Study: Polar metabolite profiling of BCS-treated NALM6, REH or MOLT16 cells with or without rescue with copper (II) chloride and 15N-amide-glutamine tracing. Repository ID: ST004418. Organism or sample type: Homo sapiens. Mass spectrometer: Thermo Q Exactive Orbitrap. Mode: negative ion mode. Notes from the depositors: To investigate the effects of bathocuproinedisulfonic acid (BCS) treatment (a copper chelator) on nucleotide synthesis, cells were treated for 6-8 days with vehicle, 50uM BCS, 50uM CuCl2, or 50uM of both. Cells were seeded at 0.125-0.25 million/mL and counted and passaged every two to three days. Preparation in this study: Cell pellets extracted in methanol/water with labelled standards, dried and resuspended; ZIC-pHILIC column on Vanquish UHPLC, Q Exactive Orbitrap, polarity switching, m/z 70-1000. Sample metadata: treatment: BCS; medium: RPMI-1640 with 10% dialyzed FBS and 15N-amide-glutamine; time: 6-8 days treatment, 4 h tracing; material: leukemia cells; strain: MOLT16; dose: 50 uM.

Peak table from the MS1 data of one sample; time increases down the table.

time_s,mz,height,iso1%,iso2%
622,353.054,1.5e5,-,-
623,151.053,4.1e5,-,-
623,123.058,2.2e5,-,-
623,251.018,1.7e5,-,-
624,281.028,4.2e5,-,-
624,423.040,1.1e6,-,-
624,212.076,9.0e5,-,-
624,257.982,6.7e5,-,-
624,405.029,4.7e5,-,-
624,361.040,4.2e5,29,-
624,343.029,4.2e5,-,-
624,283.265,4.1e5,-,-
624,396.971,4.0e5,-,-
624,363.069,3.4e5,-,-
624,304.061,3.2e5,24,-
624,259.985,2.4e5,-,-
624,242.177,2.2e5,-,-
624,557.112,1.9e5,-,-
624,219.176,1.9e5,-,-
624,338.074,1.7e5,-,-
624,123.011,1.6e5,-,-
624,319.079,1.6e5,-,-
624,276.073,1.6e5,-,-
626,396.961,2.1e6,17,2
626,364.992,5.1e5,21,9
626,435.079,3.3e5,21,-
626,337.090,3.0e5,-,-
626,366.971,1.8e5,-,-
626,558.096,1.8e5,-,-
626,439.036,1.7e5,-,-
626,275.014,1.7e5,-,-
626,399.043,2.1e6,10,-
626,417.053,1.9e6,12,-
626,341.073,1.0e6,-,-
626,294.084,1.0e6,12,-
626,366.068,9.7e5,-,-
626,228.997,9.4e5,-,-
626,184.026,9.1e5,-,-
626,321.047,8.5e5,11,-
626,440.999,8.0e5,17,-
626,277.057,6.4e5,-,-
626,365.085,6.2e5,15,-
626,421.025,5.3e5,-,-
626,233.012,5.3e5,-,-
626,166.016,4.7e5,-,-
626,227.962,4.0e5,-,-
626,335.074,3.7e5,-,-
626,128.982,3.2e5,-,-
626,351.094,2.7e5,-,-
626,422.990,2.4e5,-,-
626,289.068,2.4e5,-,-
626,368.009,2.3e5,-,-
626,528.086,2.2e5,22,-
626,465.089,2.0e5,-,-
626,229.013,2.0e5,-,-
626,156.014,2.0e5,-,-
626,518.976,1.9e5,-,-
626,263.089,1.6e5,-,-
626,455.086,1.6e5,44,-
626,453.090,1.6e5,-,-
630,127.005,1.7e6,5,-
630,257.982,4.1e5,16,-
630,227.962,4.0e5,-,-
630,165.030,3.7e5,-,-
630,140.037,3.4e5,-,-
630,172.959,3.2e5,-,-
630,170.047,2.7e5,-,-
630,283.265,2.5e5,-,-
630,143.109,2.2e5,-,-
630,141.021,2.1e5,-,-
630,304.062,1.6e5,-,-
630,199.171,1.5e5,-,-
632,437.020,1.3e6,15,2
632,228.997,1.0e6,9,-
632,302.052,9.1e5,-,-
632,294.084,7.5e5,-,-
632,277.057,4.1e5,-,-
632,345.058,4.0e5,-,-
632,335.074,3.6e5,12,-
632,379.033,3.2e5,9,-
632,363.069,3.2e5,-,-
632,438.983,2.9e5,17,-
632,337.090,2.8e5,-,-
632,459.001,2.7e5,15,-
632,305.052,2.7e5,-,-
632,362.085,2.1e5,-,-
632,323.063,2.1e5,22,-
632,382.065,2.1e5,-,-
632,574.091,2.0e5,20,-
632,293.177,1.9e5,-,-
632,456.994,1.8e5,14,23
632,242.177,1.8e5,-,-
632,602.989,1.7e5,-,-
632,229.013,2.4e5,-,-
632,310.989,1.7e5,-,-
635,140.013,2.2e6,-,-
635,109.042,1.8e6,-,-
635,80.965,1.2e6,-,-
635,76.988,6.2e5,-,-
635,107.026,5.6e5,-,-
635,125.037,5.1e5,-,-
635,96.009,4.6e5,-,-
635,114.021,4.5e5,-,-
635,119.000,4.2e5,-,-
635,97.041,4.1e5,-,-
635,85.005,3.9e5,-,-
635,134.038,3.6e5,-,-
635,121.042,2.9e5,-,-
635,76.012,2.9e5,-,-
635,124.053,2.7e5,-,-
635,116.985,2.6e5,-,-
635,111.058,2.3e5,-,-
635,205.000,2.3e5,-,-
635,123.022,2.3e5,-,-
635,139.053,2.2e5,-,-
635,78.959,2.1e5,-,-
635,141.032,1.9e5,-,-
635,88.012,1.9e5,-,-
635,154.064,1.5e5,-,-
636,103.004,8.2e5,-,-
636,95.980,5.7e5,-,-
636,106.997,4.6e5,-,-
636,96.978,3.0e5,-,-
636,131.000,3.0e5,-,-
639,382.064,2.4e5,-,-
641,409.044,2.2e6,16,-
641,406.032,1.7e6,-,-
641,424.043,1.5e6,-,-
641,427.055,1.4e6,14,-
641,124.000,1.3e6,-,-
641,367.052,1.3e6,14,-
641,294.084,1.2e6,-,-
641,366.068,9.3e5,16,-
641,394.016,8.5e5,-,-
641,183.972,8.5e5,-,-
641,578.960,8.0e5,-,-
641,259.023,6.9e5,-,-
641,390.038,6.7e5,-,-
641,228.997,6.2e5,-,-
641,379.033,5.8e5,-,-
641,155.994,5.8e5,-,-
641,305.052,5.8e5,14,-
641,408.047,5.7e5,-,-
641,277.057,5.0e5,16,-
641,277.944,4.3e5,-,-
641,335.043,4.0e5,-,-
641,333.060,3.6e5,-,-
641,381.049,3.6e5,-,-
641,453.994,3.6e5,-,-
641,397.964,3.6e5,6,-
641,172.959,3.5e5,-,-
641,276.988,3.3e5,-,-
641,426.058,3.3e5,-,-
641,381.982,3.3e5,-,-
641,382.966,3.3e5,-,-
641,185.988,3.2e5,-,-
641,200.058,3.1e5,-,-
641,170.047,3.0e5,-,-
641,189.022,3.0e5,-,-
641,229.977,2.8e5,-,-
641,458.903,2.8e5,-,-
641,310.989,2.7e5,-,-
641,435.078,2.7e5,-,-
641,503.056,2.6e5,-,-
641,363.038,2.5e5,-,-
641,232.047,2.3e5,-,-
641,242.032,2.1e5,-,-
641,139.005,2.1e5,-,-
641,294.994,2.0e5,-,-
641,154.949,1.9e5,-,-
641,404.028,1.8e5,-,-
641,217.017,1.7e5,-,-
641,521.060,1.7e5,-,-
641,244.047,1.6e5,-,-
641,402.061,1.6e5,-,-
641,175.033,1.5e5,-,-
642,138.021,2.0e6,-,-
642,201.005,1.5e6,6,-
642,127.005,1.3e6,-,-
642,199.984,1.1e6,-,-
642,140.013,1.0e6,-,-
642,112.990,8.9e5,-,-
642,323.063,7.3e5,11,-
642,76.970,6.6e5,-,-
642,217.036,4.7e5,-,-
642,227.962,4.4e5,-,-
642,172.027,3.6e5,-,-
642,154.982,3.0e5,-,-
642,152.037,2.8e5,-,-
642,168.985,2.7e5,-,-
642,153.032,2.6e5,-,-
642,152.982,2.3e5,-,-
642,177.031,2.2e5,-,-
642,193.009,2.2e5,-,-
642,293.052,2.2e5,-,-
642,190.073,2.0e5,-,-
642,183.014,2.0e5,-,-
642,170.011,1.9e5,-,-
642,130.016,1.9e5,-,-
642,168.014,1.6e5,-,-
642,337.042,1.6e5,-,-
642,393.048,1.6e5,-,-
644,394.032,7.9e5,-,-
644,257.982,7.7e5,-,-
644,385.063,7.0e5,15,-
644,419.069,5.6e5,-,-
644,409.100,3.8e5,-,-
644,337.090,3.8e5,-,-
644,219.176,2.9e5,-,-
644,178.993,2.6e5,-,-
644,385.027,2.6e5,-,-
644,453.089,2.5e5,27,-
644,199.171,2.3e5,-,-
644,242.177,2.3e5,-,-
644,351.094,2.1e5,-,-
644,407.084,1.9e5,-,-
644,275.042,1.8e5,-,-
644,260.993,1.8e5,-,-
644,107.025,1.7e5,-,-
644,366.971,1.6e5,-,-
644,201.983,1.6e5,-,-
644,335.976,1.6e5,-,-
644,339.058,1.6e5,-,-
645,364.992,4.2e5,-,-
645,376.021,7.0e5,-,-
645,369.032,5.0e5,-,-
645,348.026,2.5e5,-,-
645,387.043,2.1e5,-,-
645,407.009,2.0e5,-,-
645,141.021,2.0e5,-,-
645,355.016,1.7e5,-,-
646,445.054,8.9e5,-,-
646,349.023,8.5e5,-,-
646,365.054,3.4e5,-,-
646,333.028,2.9e5,-,-
648,115.005,1.4e6,-,-
648,161.047,1.0e6,8,-
650,361.023,1.6e6,13,-
650,88.988,1.5e6,-,-
650,96.970,1.5e6,-,-
650,319.012,7.7e5,12,-
650,362.006,7.0e5,-,-
650,385.063,5.5e5,-,-
650,360.026,3.6e5,-,-
650,236.042,2.8e5,-,-
650,375.038,2.4e5,-,-
650,125.026,2.4e5,-,-
650,183.042,2.3e5,-,-
650,201.039,2.0e5,-,-
650,317.033,1.9e5,-,-
650,193.036,1.9e5,-,-
650,199.992,1.8e5,-,-
650,319.079,1.8e5,-,-
650,318.016,1.7e5,-,-
650,606.075,1.7e5,-,-
651,182.011,2.2e6,-,-
651,192.053,9.4e5,-,-
651,200.999,4.1e5,-,-
651,307.990,3.7e5,-,-
651,283.058,3.3e5,-,-
651,165.021,3.3e5,-,-
651,213.053,2.8e5,-,-
651,198.987,2.8e5,-,-
651,151.053,2.4e5,-,-
651,237.026,2.3e5,-,-
651,116.037,2.1e5,-,-
651,185.113,1.8e5,-,-
651,280.978,1.6e5,-,-
651,139.025,1.6e5,-,-
651,108.005,1.5e5,-,-
652,243.063,1.3e6,10,-
652,365.037,9.8e5,14,18
652,367.052,9.4e5,-,-
652,383.048,8.1e5,-,-
652,578.961,7.4e5,31,18
652,401.058,4.7e5,-,-
652,242.055,4.3e5,-,-
652,446.051,3.0e5,21,-
652,359.007,3.0e5,-,-
652,350.074,2.6e5,-,-
652,290.100,2.4e5,-,-
652,381.982,2.1e5,-,-
652,356.063,1.8e5,-,-
652,381.032,1.6e5,-,-
652,264.073,1.6e5,-,-
652,392.029,1.6e5,-,-
653,289.034,8.7e5,-,-
653,465.089,7.9e5,17,-
653,266.089,7.8e5,12,-
653,321.047,7.8e5,14,-
653,366.068,6.6e5,-,-
653,206.032,2.7e5,-,-
653,435.079,2.3e5,-,-
653,295.055,1.7e5,-,-
653,115.042,1.7e5,-,-
653,134.047,1.6e5,-,-
653,123.011,1.6e5,-,-
653,245.031,1.6e5,-,-
653,255.063,1.6e5,-,-
654,338.074,1.0e6,14,-
654,218.032,3.1e5,-,-
654,263.053,1.9e5,-,-
654,336.058,1.7e5,-,-
656,425.039,2.0e6,13,4
656,321.028,2.0e5,-,-
657,407.028,2.2e6,-,-
657,138.021,1.7e6,-,-
657,392.017,1.6e6,-,-
657,335.074,9.2e5,-,-
657,406.032,6.0e5,-,-
657,424.043,5.6e5,-,-
657,389.018,5.2e5,-,-
657,277.057,3.1e5,-,-
657,257.042,2.8e5,-,-
657,149.011,2.0e5,-,-
657,322.078,1.7e5,-,-
657,306.084,1.7e5,-,-
657,452.050,1.6e5,-,-
658,553.081,2.4e5,-,-
659,164.058,1.5e6,-,-
659,170.995,9.1e5,-,-
659,310.989,2.7e5,-,-
659,143.109,2.5e5,-,-
659,198.005,2.2e5,-,-
659,535.038,2.2e5,-,-
659,166.056,2.0e5,-,-
659,305.063,1.7e5,-,-
660,257.982,1.0e6,-,-
660,134.991,6.2e5,-,-
660,259.985,2.3e5,-,-
660,424.056,2.3e5,-,-
660,320.080,2.0e5,-,-
660,130.016,2.0e5,-,-
660,239.005,1.8e5,-,-
660,394.993,1.7e5,-,-
660,248.078,1.6e5,-,-
662,80.965,2.0e6,-,-
662,87.009,1.7e6,-,-
662,76.970,1.3e6,-,-
662,95.980,1.0e6,-,-
662,83.014,9.7e5,-,-
662,106.997,6.4e5,-,-
662,96.978,6.2e5,-,-
662,100.041,5.8e5,-,-
662,208.047,5.5e5,-,-
662,86.025,4.5e5,-,-
662,135.025,4.1e5,-,-
662,155.001,3.8e5,-,-
662,116.985,2.2e5,-,-
662,98.967,2.1e5,-,-
662,73.030,1.9e5,-,-
663,421.999,1.6e5,-,-
663,135.073,1.5e6,-,-
663,319.044,1.2e6,9,-
663,279.053,1.1e6,-,-
663,135.039,9.4e5,-,-
663,112.990,6.1e5,-,-
663,207.005,5.1e5,-,-
663,423.062,3.7e5,-,-
663,423.255,3.5e5,-,-
663,573.108,3.3e5,-,-
663,207.095,2.9e5,-,-
663,530.958,2.6e5,-,-
663,308.982,2.6e5,-,-
663,422.787,2.3e5,-,-
663,333.067,2.1e5,-,-
663,264.975,2.0e5,-,-
663,311.063,1.8e5,-,-
663,582.077,1.6e5,-,-
663,206.936,1.5e5,-,-
664,438.983,5.6e5,-,-
665,72.993,1.3e6,-,-
665,282.021,7.6e5,-,-
665,74.025,7.0e5,-,-
665,89.007,5.3e5,-,-
665,103.004,5.1e5,-,-
665,88.004,5.0e5,-,-
665,78.959,4.7e5,-,-
665,98.025,3.7e5,-,-
665,83.025,2.1e5,-,-
665,86.001,1.9e5,-,-
666,367.988,1.9e5,-,-
666,99.009,1.1e6,-,-
666,129.032,4.6e5,-,-
666,91.022,3.0e5,-,-
666,148.035,2.0e5,-,-
666,82.030,1.7e5,-,-
667,346.057,3.0e5,-,-
667,516.975,2.9e5,55,-
667,264.474,1.4e6,-,-
667,392.904,9.0e5,-,-
667,367.487,6.3e5,-,-
667,647.006,4.0e5,35,-
667,527.067,3.6e5,-,-
667,289.116,3.0e5,-,-
667,273.026,2.8e5,-,-
667,574.091,2.6e5,-,-
667,368.486,2.1e5,-,-
667,81.046,2.0e5,-,-
667,96.960,1.8e5,-,-
